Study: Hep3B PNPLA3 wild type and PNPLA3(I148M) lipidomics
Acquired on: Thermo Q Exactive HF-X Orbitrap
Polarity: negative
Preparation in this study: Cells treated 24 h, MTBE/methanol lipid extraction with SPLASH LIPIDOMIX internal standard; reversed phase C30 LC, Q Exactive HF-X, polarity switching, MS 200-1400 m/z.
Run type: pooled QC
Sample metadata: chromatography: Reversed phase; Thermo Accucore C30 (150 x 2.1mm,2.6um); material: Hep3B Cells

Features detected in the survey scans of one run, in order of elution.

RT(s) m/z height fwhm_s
1418 571.4761 4.6e4 77
1418 711.6540 4.1e4 85
1419 612.5651 9.2e4 158
1419 815.5629 3.8e4 37
1420 249.0343 4.8e4 15
1420 735.5817 3.1e5 185
1420 727.6001 1.2e5 155
1420 557.5030 4.9e4 25
1420 764.6078 4.9e4 40
1420 696.6579 4.6e4 9
1420 245.9834 3.8e4 26
1422 569.4945 4.1e4 22
1422 1097.8597 4.1e4 86
1423 249.0305 5.0e4 15
1424 541.4846 9.7e4 159
1425 713.5377 5.9e4 26
1426 1141.8425 3.8e4 53
1427 811.5815 1.0e5 97
1428 723.6858 6.2e4 119
1430 541.4640 5.7e4 65
1430 795.6343 4.7e4 19
1430 1008.9008 3.9e4 73
1431 769.5700 1.3e5 97
1431 210.9159 4.1e4 71
1433 719.5865 1.3e5 98
1436 214.4443 7.1e4 23
1438 723.6265 3.9e4 118
1439 668.6268 5.3e4 14
1440 743.5953 1.8e5 175
1440 677.5436 7.2e4 91
1440 471.3870 4.5e4 102
1441 709.6463 2.8e5 184
1441 248.8857 5.0e4 79
1442 499.4355 3.4e5 186
1442 611.5624 1.9e5 185
1442 695.6554 8.7e4 130
1442 248.9482 5.2e4 6
1443 462.3225 6.9e4 115
1443 249.0319 6.2e4 24
1444 747.6165 3.5e5 192
1444 681.6151 6.2e4 29
1444 683.6020 3.8e4 11
1445 710.6496 1.4e5 176
1445 457.3883 7.8e4 187
1445 265.1479 4.7e4 13
1446 615.5028 3.8e4 14
1447 703.5906 5.4e4 66
1448 640.5954 7.0e4 109
1448 625.5776 4.0e4 69
1448 714.5409 3.7e4 4
1449 781.6074 6.3e4 42
1450 1007.8972 4.8e4 148
1450 529.4717 4.2e4 47
1451 736.5850 1.5e5 180
1452 777.6339 1.2e5 97
1452 493.4626 4.3e4 59
1453 629.4430 5.4e4 29
1453 825.6320 4.3e4 51
1455 1079.8579 4.1e4 69
1457 691.6969 4.3e4 27
1459 758.6497 4.2e4 63
1459 774.6443 4.2e4 46
1460 248.9449 6.4e4 59
1460 497.4394 3.9e4 170
1460 500.4387 1.3e5 186
1460 214.4426 6.8e4 11
1461 485.4196 1.2e5 155
1461 677.6816 4.3e4 50
1462 484.4452 3.8e4 66
1463 542.4862 4.8e4 74
1464 1029.8724 9.4e4 178
1464 248.8903 4.2e4 5
1466 741.5695 4.0e4 23
1467 763.6042 1.3e5 99
1467 720.5897 7.6e4 93
1468 812.5852 5.6e4 43
1470 778.6372 7.3e4 58
1470 513.4332 5.9e4 54
1472 795.5876 5.8e4 24
1472 1018.8395 4.7e4 93
1473 794.6324 1.5e5 97
1473 742.6321 6.0e4 30
1473 1097.8594 4.5e4 29
1474 1095.8529 1.2e5 96
1474 721.5858 5.5e4 44
1476 514.4543 4.8e4 141
1477 857.5712 3.8e4 10
1478 737.5802 1.2e5 186
1480 716.6162 5.3e4 56
1480 738.5828 6.1e4 56
1481 1096.8565 9.3e4 95
1481 249.0311 4.4e4 19
1483 839.6185 1.3e5 59
1483 815.5618 4.7e4 57
1484 214.4426 6.3e4 16
1485 860.5903 2.7e5 97
1485 513.4517 1.2e5 185
1485 743.6326 4.7e4 120
1486 799.6093 1.3e5 97
1486 248.8894 4.1e4 21
1487 815.6041 1.6e5 97
1489 249.0345 3.9e4 21
1489 770.5740 8.3e4 60
1489 649.5119 6.4e4 102
1491 762.6007 2.4e5 97
1491 1142.8458 4.1e4 22
1492 599.5075 4.2e4 103
1492 249.0303 4.0e4 18
1493 816.6071 4.1e4 71
1493 825.6324 4.1e4 38
1494 658.4774 4.0e4 53
1495 715.6128 1.1e5 96
1495 622.6222 4.0e4 28
1496 1028.8693 2.4e5 193
1496 732.6249 6.9e4 72
1496 841.6272 4.4e4 52
1497 793.6290 2.8e5 98
1497 685.5056 6.4e4 15
1497 214.4414 7.1e4 12
1497 1017.8367 4.7e4 38
1497 1044.8568 3.9e4 52
1498 861.5919 1.0e5 39
1498 657.4745 7.5e4 122
1499 299.9189 3.0e5 17
1499 229.9369 5.1e4 13
1499 1141.8424 4.6e4 38
1500 843.5925 2.3e5 61
1501 236.9299 3.4e5 5
1501 222.8778 2.8e5 16
1501 233.9302 2.6e5 7
1501 204.9398 2.4e5 7
1501 234.9291 2.1e5 6
1501 220.8770 2.0e5 16
1501 216.8792 1.7e5 15
1501 230.9312 1.6e5 6
1501 202.9391 1.6e5 5
1501 232.9300 1.2e5 75
1501 203.9404 1.0e5 6
1501 206.9419 1.0e5 8
1501 229.0899 4.3e4 47
1502 656.8853 3.1e5 4
1502 514.8925 2.6e5 5
1502 724.8728 2.2e5 5
1502 604.8716 2.1e5 5
1502 219.8782 2.0e5 14
1502 367.9064 1.6e5 9
1502 288.1398 1.6e5 9
1502 672.8593 1.5e5 5
1502 224.8798 1.3e5 15
1502 650.8671 1.2e5 5
1502 221.8784 1.2e5 14
1502 792.8603 1.0e5 5
1502 740.8471 1.0e5 5
1502 218.8775 1.0e5 15
1502 435.8938 9.5e4 7
1502 718.8541 7.8e4 5
1502 860.8478 7.1e4 6
1502 786.8421 6.9e4 5
1502 620.8452 5.1e4 5
1502 216.9806 4.8e4 16
1502 944.8098 4.8e4 4
1502 506.9815 4.1e4 10
1502 540.9037 3.8e4 6
1502 507.8752 3.8e4 5
1503 400.9090 3.4e5 5
1503 468.8963 2.8e5 5
1503 446.9054 2.7e5 5
1503 536.8839 2.7e5 5
1503 430.9279 2.6e5 5
1503 582.8799 1.9e5 5
1503 498.9157 1.7e5 5
1503 566.9031 1.5e5 5
1503 634.8904 7.8e4 5
1503 396.8908 7.4e4 5
1503 530.8668 7.3e4 5
1503 371.9007 7.2e4 6
1503 336.9416 7.2e4 5
1503 598.8539 7.1e4 5
1503 416.8828 7.0e4 4
1503 484.8707 6.6e4 4
1503 702.8784 6.5e4 5
1503 439.8880 6.4e4 6
1503 404.9293 6.3e4 5
1503 808.8335 6.0e4 5
1503 666.8418 5.6e4 4
1503 268.9542 5.6e4 5
1503 390.8700 5.0e4 7
1503 556.8791 4.8e4 5
1503 472.9163 4.6e4 5
1503 734.8286 4.5e4 4
1503 552.8577 4.5e4 5
1503 254.9167 4.4e4 5
1503 348.8959 4.4e4 5
1503 770.8665 3.8e4 4
1504 272.9590 1.2e5 5
1504 356.9239 1.2e5 5
1504 394.8919 1.0e5 5
1504 362.8754 9.7e4 8
1504 492.8984 9.0e4 5
1504 328.9034 8.6e4 5
